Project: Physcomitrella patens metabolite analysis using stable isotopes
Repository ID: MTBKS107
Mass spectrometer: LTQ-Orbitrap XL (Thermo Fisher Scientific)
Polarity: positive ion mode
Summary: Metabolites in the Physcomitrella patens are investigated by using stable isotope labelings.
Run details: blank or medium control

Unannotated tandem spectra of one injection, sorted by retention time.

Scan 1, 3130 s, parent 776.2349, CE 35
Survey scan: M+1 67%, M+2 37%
top: 281.0720, 370.9959, 502.8907, 740.4337, 759.5366
high: 355.2272, 429.1689, 445.1000
mid: 250.9732, 267.1148, 296.9405, 341.0546, 518.7336, 521.4210, 701.4852, 713.3725, 757.3874, 758.7507
low: 313.3901, 325.1554, 415.0942, 444.4266, 520.6974, 523.3139, 659.4703, 712.3257, 724.7755, 730.1043

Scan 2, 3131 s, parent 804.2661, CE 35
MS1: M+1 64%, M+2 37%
top: 281.1140
high: 355.0933, 371.0664, 429.0525, 503.0256, 740.2418
mid: 249.1288, 267.2296, 296.8120, 341.0234, 444.8694, 502.3606, 518.8267, 785.6213, 786.5875
low: 251.1385, 265.2129, 325.2280, 567.3994, 657.7190, 682.4641, 722.0618, 722.9246, 729.4574, 740.9257, 757.4167, 758.6663, 759.5577

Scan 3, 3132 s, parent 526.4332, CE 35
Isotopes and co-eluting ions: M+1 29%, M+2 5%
top: 327.2375
high: 509.1830
mid: 328.2023
low: 177.1845, 221.0783, 239.1404, 463.0743, 479.4702, 481.3690, 507.2777, 508.4466, 510.2957

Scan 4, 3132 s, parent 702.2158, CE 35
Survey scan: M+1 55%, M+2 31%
top: 429.0759, 444.9474
high: 355.1821, 370.8500, 666.5464
mid: 223.1546, 267.0779, 281.1276, 297.0952, 341.1396, 683.3432, 684.4057, 685.2696
low: 207.2116, 251.0132, 265.0546, 324.9742, 442.1346, 503.3486, 518.8036, 545.2719, 627.1783, 638.1497, 643.7263, 650.5291, 656.2040, 657.1764, 665.5096

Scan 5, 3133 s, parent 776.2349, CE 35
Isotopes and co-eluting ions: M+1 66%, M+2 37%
top: 281.1643, 502.8848
high: 355.0217, 371.0471, 428.9472, 444.9202, 701.3843, 740.6139, 757.4941, 759.5220
mid: 251.0584, 267.0821, 296.9019, 313.3081, 341.0634, 518.6703, 702.6164, 739.7048, 758.6365
low: 273.2428, 298.8874, 401.4297, 520.9963, 524.2421, 712.0411, 713.3266, 730.5297, 748.0516

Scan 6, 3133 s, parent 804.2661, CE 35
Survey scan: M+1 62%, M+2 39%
top: 281.1587, 502.8358
high: 355.1577, 371.0116, 429.0109, 445.0005, 740.7413
mid: 267.1395, 297.0368, 341.1545, 518.8093, 729.3064, 740.0096, 758.5135, 759.4951, 785.6971
low: 249.1531, 251.1326, 265.1907, 298.8634, 325.0917, 415.0786, 494.1417, 741.6353, 743.9855, 757.5975, 772.5246, 787.5247

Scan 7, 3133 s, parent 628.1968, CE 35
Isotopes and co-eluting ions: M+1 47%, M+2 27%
top: 370.9257
high: 223.1639, 355.1099, 445.1064, 592.6454, 610.2781
mid: 207.0234, 375.2251, 415.2466, 564.1453, 582.2790, 609.3412, 611.2448
low: 267.0432, 297.1625, 303.1881, 351.2223, 388.7902, 391.2216, 429.1149, 453.4495, 546.2910, 554.3370, 565.4337, 576.4791, 581.4018, 591.5687, 596.9470

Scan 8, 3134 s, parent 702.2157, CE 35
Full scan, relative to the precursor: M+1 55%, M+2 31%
top: 429.0490, 444.9310, 666.6489
high: 355.0801, 370.9575
mid: 223.0932, 267.0957, 281.0999, 297.0515, 341.1268, 665.5834
low: 207.1036, 285.1345, 430.0192, 441.4363, 446.0154, 462.4943, 502.8511, 518.8649, 537.4816, 637.1464, 639.3605, 650.7185, 655.1038, 656.2254, 683.1718, 684.4452, 685.3072

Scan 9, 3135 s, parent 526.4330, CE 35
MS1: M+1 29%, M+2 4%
top: 327.2251
high: 509.0657
low: 177.1434, 221.1029, 239.2477, 283.2258

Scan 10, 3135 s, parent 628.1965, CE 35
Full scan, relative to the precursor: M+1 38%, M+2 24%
top: 371.0827
high: 223.1031, 355.0627, 592.5939
mid: 207.0349, 374.3201, 375.2152, 415.1716, 444.5072, 445.1689, 609.3415, 610.2970
low: 191.0597, 221.0848, 240.7334, 266.9958, 297.0466, 392.7103, 428.9981, 535.7197, 553.3372, 554.2779, 563.6401, 564.4901, 582.4544, 591.2704, 608.5460, 611.3200

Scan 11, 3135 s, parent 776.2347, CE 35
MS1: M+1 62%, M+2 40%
top: 502.9037, 740.3005
high: 281.0840, 355.1308, 371.0073, 428.9481, 701.5010, 759.6083
mid: 267.1410, 296.9510, 341.1004, 444.8428, 513.2722, 713.4228, 757.6565, 758.9059
low: 249.0957, 250.9599, 269.1420, 273.0334, 313.3347, 388.7305, 473.2280, 518.5366, 521.1652, 712.3671, 730.2515, 731.3911

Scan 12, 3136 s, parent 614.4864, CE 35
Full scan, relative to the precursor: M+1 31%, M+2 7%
top: 415.2056
high: 597.2397
low: 177.1705, 221.0596, 265.1209, 309.2131, 314.9366, 327.2643, 371.2711, 397.1207, 551.2380, 568.4223, 569.1858, 595.4970, 596.5636

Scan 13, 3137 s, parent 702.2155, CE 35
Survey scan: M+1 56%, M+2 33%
top: 429.0262, 444.9497
high: 370.9304, 666.5417
mid: 223.1493, 267.1326, 281.1680, 297.0219, 341.0453, 355.0724, 683.2851
low: 207.0439, 249.0293, 313.9088, 314.8234, 462.2133, 518.7622, 619.3969, 637.2439, 639.4274, 649.8931, 650.5974, 656.3130, 665.7120, 667.7351, 682.3635, 684.5504, 685.4313

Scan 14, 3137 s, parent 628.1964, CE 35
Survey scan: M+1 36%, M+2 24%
top: 370.9736
high: 355.2031, 444.9404
mid: 207.1573, 223.2138, 267.1523, 375.3957, 415.2455, 582.2152, 592.0584, 592.8398, 609.6518, 610.4503
low: 225.0383, 281.2426, 373.4228, 374.2947, 376.3136, 393.0452, 429.0397, 546.3445, 547.3755, 563.6465, 564.3632, 565.4326, 583.0814, 608.9671, 611.2413

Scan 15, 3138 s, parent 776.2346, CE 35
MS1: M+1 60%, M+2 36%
top: 281.1184, 502.8513, 740.1501
high: 371.0552, 428.9708, 701.3700, 759.5126
mid: 267.2528, 297.0165, 341.1274, 354.9896, 445.0393, 473.4015, 518.7543, 521.4481, 740.9685, 757.5717, 758.4872
low: 313.2513, 401.2361, 512.7996, 520.1759, 598.5391, 601.1152, 660.2172, 702.1229, 712.8238, 713.5872

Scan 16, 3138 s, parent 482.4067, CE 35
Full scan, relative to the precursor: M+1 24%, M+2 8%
top: 283.1735, 465.0280
low: 177.1864, 433.0912, 437.2252

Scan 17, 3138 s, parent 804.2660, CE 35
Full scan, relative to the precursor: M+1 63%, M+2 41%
top: 281.0441, 502.8632
high: 341.0769, 355.1320, 371.1364, 428.9948, 444.8782, 740.0579, 740.8231
mid: 267.1437, 297.1035, 518.5271, 785.6221
low: 249.0486, 251.0231, 324.9658, 327.1023, 359.0847, 388.7869, 455.5054, 546.1407, 658.8651, 664.9097, 686.6432, 715.5480, 722.4210, 758.4940, 786.3758

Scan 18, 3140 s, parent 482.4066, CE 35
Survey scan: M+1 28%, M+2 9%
top: 283.1652, 465.0692
mid: 466.1865
low: 177.0480, 284.2972, 406.2346, 433.1897, 437.0948, 463.3820

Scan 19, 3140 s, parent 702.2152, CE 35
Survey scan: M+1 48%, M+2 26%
top: 429.0588, 445.0444
high: 371.1108, 666.5518
mid: 223.0773, 267.1467, 281.1881, 341.1220, 355.0647, 665.5664, 683.5776, 684.4163
low: 207.1768, 251.1323, 296.9683, 325.1960, 370.4309, 444.2720, 503.1050, 518.9295, 538.3408, 638.3441, 639.2178, 650.3707, 655.3083, 656.1874, 682.7578, 685.2068

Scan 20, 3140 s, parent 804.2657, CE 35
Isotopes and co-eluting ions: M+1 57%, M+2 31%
top: 281.1890
high: 370.9269, 428.9641, 445.0088, 502.9462
mid: 267.1014, 341.0375, 355.1524, 518.8489, 740.2535, 785.7938
low: 249.0818, 250.9906, 265.1094, 296.7524, 298.6806, 306.9813, 325.2079, 415.0931, 444.2037, 502.3209, 573.5557, 645.5765, 741.0715, 744.6675, 757.9786, 767.6974, 787.8083

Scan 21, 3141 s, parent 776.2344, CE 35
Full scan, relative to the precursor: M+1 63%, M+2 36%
top: 281.1050, 503.0937
high: 355.1301, 428.9165, 445.0364, 740.1229, 740.8118
mid: 267.0613, 296.9315, 341.1135, 371.0123, 401.0445, 502.3369, 518.7585, 701.4230, 713.2093, 757.3837, 758.6450, 759.5470
low: 255.2567, 265.0470, 273.1582, 507.1470, 513.2992, 521.3770, 715.5350, 717.3846, 731.0438

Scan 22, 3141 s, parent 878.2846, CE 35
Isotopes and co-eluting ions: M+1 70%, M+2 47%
top: 355.2086
high: 814.7413
mid: 267.0245, 281.1331, 341.0075, 370.7318, 429.0583, 444.9169, 503.0441, 576.6546
low: 251.1949, 296.7781, 324.9814, 451.2573, 477.2830, 518.9186, 577.8143, 578.8351, 603.4844, 604.5182, 663.3178, 707.4796, 747.5942, 749.7703, 761.5193, 813.8519, 859.9920, 860.9042

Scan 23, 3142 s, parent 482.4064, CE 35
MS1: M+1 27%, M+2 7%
top: 283.2022, 465.1237
mid: 466.1453
low: 177.1292, 284.1998, 406.2720, 433.2076, 463.4125, 464.4804

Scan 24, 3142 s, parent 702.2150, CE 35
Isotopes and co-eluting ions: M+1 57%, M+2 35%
top: 428.9455, 445.0622
high: 355.1106, 370.9257, 666.5974, 683.4168
mid: 267.0497, 281.1706, 297.0589, 341.2239, 444.4422, 518.7590, 665.9207, 684.3818, 685.3334
low: 207.1470, 223.1074, 249.1229, 314.8958, 503.2020, 545.5888, 620.0278, 638.3210, 641.8118, 650.5602, 656.2984, 665.2904, 682.2462

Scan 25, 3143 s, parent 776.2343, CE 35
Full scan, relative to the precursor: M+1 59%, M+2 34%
top: 502.9874
high: 281.1696, 429.0724, 701.4587, 713.2448, 740.4055, 759.4527
mid: 267.2294, 297.0483, 313.1114, 355.1339, 371.0494, 401.1743, 444.8045, 513.1632, 518.8075, 521.2009, 730.6556, 757.7312, 758.7499
low: 248.9162, 298.6772, 325.2815, 341.1119, 473.1462, 643.4796, 702.5403, 716.6772

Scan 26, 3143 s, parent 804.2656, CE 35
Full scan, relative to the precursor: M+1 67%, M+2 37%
top: 281.1395
high: 355.2079, 371.0605, 428.9224, 445.0584, 502.5818, 503.1985, 740.4270
mid: 266.9853, 296.9902, 341.1288, 739.5104, 785.4404, 786.7090
low: 249.1752, 265.0792, 295.2077, 325.1672, 415.1931, 444.4169, 477.3282, 514.1661, 518.9169, 543.1725, 566.6196, 657.8711, 715.6235, 768.2552

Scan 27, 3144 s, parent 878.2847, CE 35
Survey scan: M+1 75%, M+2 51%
top: 355.0526
high: 281.1585, 371.0912, 429.1573
mid: 251.0088, 266.9937, 341.0846, 445.0320, 502.8356, 576.6176, 813.6569, 814.6413, 859.6170
low: 265.1196, 325.2091, 390.4164, 428.4009, 577.5927, 578.6495, 612.1237, 706.0044, 749.6519, 764.7224, 796.6674, 832.5253, 833.9782, 839.3408, 860.6630

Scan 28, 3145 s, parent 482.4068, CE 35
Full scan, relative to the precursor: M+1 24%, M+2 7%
top: 283.1584, 465.1248
mid: 464.4729
low: 177.1343, 284.2506, 433.4264, 463.1319, 466.1191

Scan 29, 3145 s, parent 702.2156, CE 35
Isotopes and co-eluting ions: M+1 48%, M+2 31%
top: 428.9855, 444.9193
high: 355.0357, 371.0718, 666.7087
mid: 267.0137, 281.1431, 297.0659, 341.0879, 666.0071, 683.6077, 684.6524, 685.4078
low: 207.1160, 223.1794, 250.9633, 441.4506, 449.0931, 462.5480, 502.8369, 518.8723, 638.6299, 639.5646, 650.3928, 656.0242, 659.2344, 665.3084, 681.9960

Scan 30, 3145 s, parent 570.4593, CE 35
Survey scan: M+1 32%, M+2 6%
top: 371.2299
high: 553.1331
low: 177.2089, 221.1479, 265.0657, 283.2602, 327.1739, 353.0892, 507.2249, 525.3224, 552.4405

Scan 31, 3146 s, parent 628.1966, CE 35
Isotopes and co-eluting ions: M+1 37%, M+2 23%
top: 370.9294
high: 207.1333, 223.0654, 355.0700, 444.8624, 592.6185
mid: 267.0727, 375.2701, 609.4115, 610.2945
low: 191.1235, 209.0357, 281.2103, 297.1135, 374.4548, 393.2812, 429.1626, 451.5089, 481.3710, 545.6066, 553.5373, 564.5149, 565.5844, 566.4950, 567.6619, 582.4247, 591.9044, 611.2337

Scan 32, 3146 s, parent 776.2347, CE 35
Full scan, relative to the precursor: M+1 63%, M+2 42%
top: 281.0870, 502.9484
high: 341.1301, 370.9387, 429.1017, 444.9036, 740.0685, 740.7139, 758.9979
mid: 267.1210, 297.0735, 355.0994, 502.1865, 513.4967, 518.8892, 701.4578, 702.5128, 713.3854, 730.9808, 757.5258, 759.7201
low: 250.9587, 313.2926, 325.1526, 601.0670, 712.5525, 715.3513, 716.3162

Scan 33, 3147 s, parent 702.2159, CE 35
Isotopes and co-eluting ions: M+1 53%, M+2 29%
top: 428.9742, 444.9078
high: 370.9883, 666.5790
mid: 223.1271, 281.1082, 296.9610, 341.1443, 355.1302, 685.2468
low: 207.0926, 249.0654, 265.1419, 267.0554, 314.1448, 314.7626, 462.3730, 518.9404, 637.1841, 639.3298, 650.7267, 656.1800, 664.7236, 665.6550, 667.6898, 682.8893, 683.5175, 684.2017

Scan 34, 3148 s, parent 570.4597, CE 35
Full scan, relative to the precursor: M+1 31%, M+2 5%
top: 371.2202
high: 553.0615
low: 177.2037, 265.1485, 283.1336, 327.2582, 353.0530, 389.2006, 507.1192

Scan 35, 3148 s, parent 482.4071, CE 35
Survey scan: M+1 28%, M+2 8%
top: 283.1947, 465.1170
mid: 464.4333
low: 177.1119, 251.1423, 408.4052, 433.3887

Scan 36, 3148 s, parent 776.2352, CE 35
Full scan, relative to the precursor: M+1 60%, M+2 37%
top: 502.8918
high: 281.1407, 371.0657, 429.1072, 701.3095, 740.5995
mid: 297.1921, 340.9717, 355.1895, 445.0973, 519.0391, 713.2720, 739.8284, 757.5186, 758.8056, 759.4485
low: 267.0281, 313.3577, 325.1530, 473.1614, 513.1359, 521.1971, 522.6511, 694.1378, 702.6740, 715.5330, 716.5563, 730.7836

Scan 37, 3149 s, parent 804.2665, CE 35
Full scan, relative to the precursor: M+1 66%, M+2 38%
top: 281.0728, 503.0245
high: 341.2505, 355.2004, 370.9471, 429.1277, 444.9341, 740.2988
mid: 267.0742, 297.2216, 325.1924, 502.3866, 518.4734, 519.1241, 740.9650, 785.5433
low: 249.1401, 298.6924, 345.2151, 416.2388, 461.8366, 501.4695, 532.5151, 722.1473, 728.9594, 730.6671, 757.6216, 786.4948

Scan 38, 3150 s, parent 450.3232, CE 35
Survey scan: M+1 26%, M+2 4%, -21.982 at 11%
top: 279.0321, 404.9547
high: 149.0983, 253.1403, 403.2470, 404.2731
mid: 167.1303, 209.0214, 386.7998, 405.9184, 431.3788, 433.2356
low: 127.1145, 150.1274, 151.1796, 162.9986, 168.1404, 190.9742, 235.0518, 260.2091, 280.0781, 299.1725, 336.3157, 387.4221, 389.1258, 391.3719, 414.5059, 432.3006

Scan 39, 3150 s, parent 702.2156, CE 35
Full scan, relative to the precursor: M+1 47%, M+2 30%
top: 429.0242
high: 371.0110, 445.0632, 666.4916, 685.0532
mid: 223.0152, 267.1961, 281.1971, 296.9553, 341.1153, 355.0793, 683.5430
low: 207.1008, 265.0891, 314.0709, 314.9331, 444.4624, 490.7441, 503.0441, 518.6863, 538.3719, 638.3759, 641.5129, 650.3577, 655.6463, 657.0714, 665.5544, 682.6962

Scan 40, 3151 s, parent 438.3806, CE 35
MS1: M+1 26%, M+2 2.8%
top: 421.0924
high: 239.2086
mid: 420.4614

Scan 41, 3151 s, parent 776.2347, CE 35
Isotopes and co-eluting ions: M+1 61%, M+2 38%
top: 281.1530, 502.8754, 740.5940
high: 341.1527, 371.0583, 428.9044, 444.8266, 701.4926
mid: 265.2072, 297.0075, 355.0544, 518.7222, 700.6419, 702.5637, 712.4941, 739.9263, 757.5755, 758.5458, 759.3822
low: 267.1180, 268.9335, 298.8208, 521.5048, 666.2155, 694.7053, 713.4603, 730.4160, 731.3163

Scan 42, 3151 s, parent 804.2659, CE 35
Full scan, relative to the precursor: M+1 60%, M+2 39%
top: 281.1313, 502.8625
high: 429.0668, 740.1549
mid: 267.0456, 296.9279, 341.0391, 355.1912, 371.2022, 444.9728, 518.7640, 740.8047, 785.4890
low: 249.1037, 250.9103, 265.1160, 298.7321, 323.3352, 325.2676, 388.6747, 561.5834, 603.9568, 722.3578, 732.5483, 743.9064, 757.9682, 768.2671, 786.9324

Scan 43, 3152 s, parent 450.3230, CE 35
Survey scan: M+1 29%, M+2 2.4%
top: 404.7427
high: 278.9552, 403.2740
mid: 149.1218, 167.0899, 209.0808, 253.0988
low: 127.1707, 163.1771, 191.0327, 235.1389, 254.0837, 280.0992, 369.1696, 385.0531, 386.1063, 387.0934, 388.9707, 393.2648, 403.9256, 405.9223, 413.3646, 414.8322, 419.1129, 430.5085, 431.5251, 432.3904, 433.0723

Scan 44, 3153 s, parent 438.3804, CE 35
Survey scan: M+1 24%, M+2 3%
top: 421.0375
high: 239.1993

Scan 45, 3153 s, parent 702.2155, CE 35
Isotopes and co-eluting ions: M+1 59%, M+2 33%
top: 429.0025, 444.9946
high: 370.9385, 666.7818
mid: 223.0428, 267.1002, 281.2003, 296.9099, 341.0733, 355.1435, 665.5052, 666.1537, 683.5895, 684.4918, 685.2219
low: 206.9863, 251.0719, 265.0334, 313.6674, 314.6978, 462.4955, 503.0403, 518.8975, 638.2667, 650.2890, 650.8952, 655.7676, 682.2687

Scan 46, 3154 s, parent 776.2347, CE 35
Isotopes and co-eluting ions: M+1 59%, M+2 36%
top: 281.1644, 429.1495, 502.8140, 740.5408
high: 341.0290, 355.1481, 370.9875, 445.1590, 759.4444
mid: 267.0598, 297.0698, 325.1284, 518.7902, 700.8619, 701.5123, 739.3941, 757.5529, 758.3163
low: 265.0701, 313.3130, 388.7495, 444.4093, 521.3454, 601.2971, 603.9579, 713.4227, 715.2807, 731.5664

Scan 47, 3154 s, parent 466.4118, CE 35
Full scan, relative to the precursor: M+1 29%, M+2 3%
top: 239.1079
high: 421.0847
low: 133.0797, 177.1078, 283.2260, 284.3276, 420.3777, 448.2451, 449.0275

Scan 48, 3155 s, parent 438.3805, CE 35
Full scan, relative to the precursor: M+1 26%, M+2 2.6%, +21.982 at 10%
top: 421.1418
high: 239.2161
mid: 420.4975
low: 240.2005, 419.2229, 422.1925

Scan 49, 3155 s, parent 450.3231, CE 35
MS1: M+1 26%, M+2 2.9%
top: 404.9298
high: 149.1320, 209.1081, 278.9474
mid: 167.0413, 404.0190
low: 163.0677, 191.1129, 219.0952, 225.0787, 253.0677, 253.9056, 260.0534, 260.9608, 274.8764, 277.1574, 291.1409, 292.9829, 317.0672, 328.9911, 365.0473, 369.3186, 386.9584, 401.3808, 414.7907, 418.7130, 432.3069, 433.3979

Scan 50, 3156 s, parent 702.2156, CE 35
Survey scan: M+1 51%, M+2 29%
top: 429.0868, 445.0604
high: 355.0381, 371.0743, 666.7430
mid: 223.1944, 267.0931, 281.1757, 296.9599, 341.1641, 665.7444, 683.4142, 684.2918, 685.2902
low: 207.0925, 250.9830, 265.3021, 370.2974, 444.4249, 459.1287, 462.6987, 497.2287, 502.9429, 627.4390, 638.3288, 639.4059, 656.3659, 657.6431

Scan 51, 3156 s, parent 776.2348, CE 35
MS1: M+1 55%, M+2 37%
top: 281.0461, 429.0817, 502.9095, 740.4953
high: 341.2153, 355.1373, 370.9971, 518.9114, 701.5130, 739.5813, 757.8135, 759.6129
mid: 251.1591, 265.2249, 267.0345, 296.7858, 325.1142, 370.3447, 444.9218, 520.5004, 521.3386, 598.1880, 758.9621
low: 249.0074, 414.9916, 561.6042, 729.6491, 743.1827
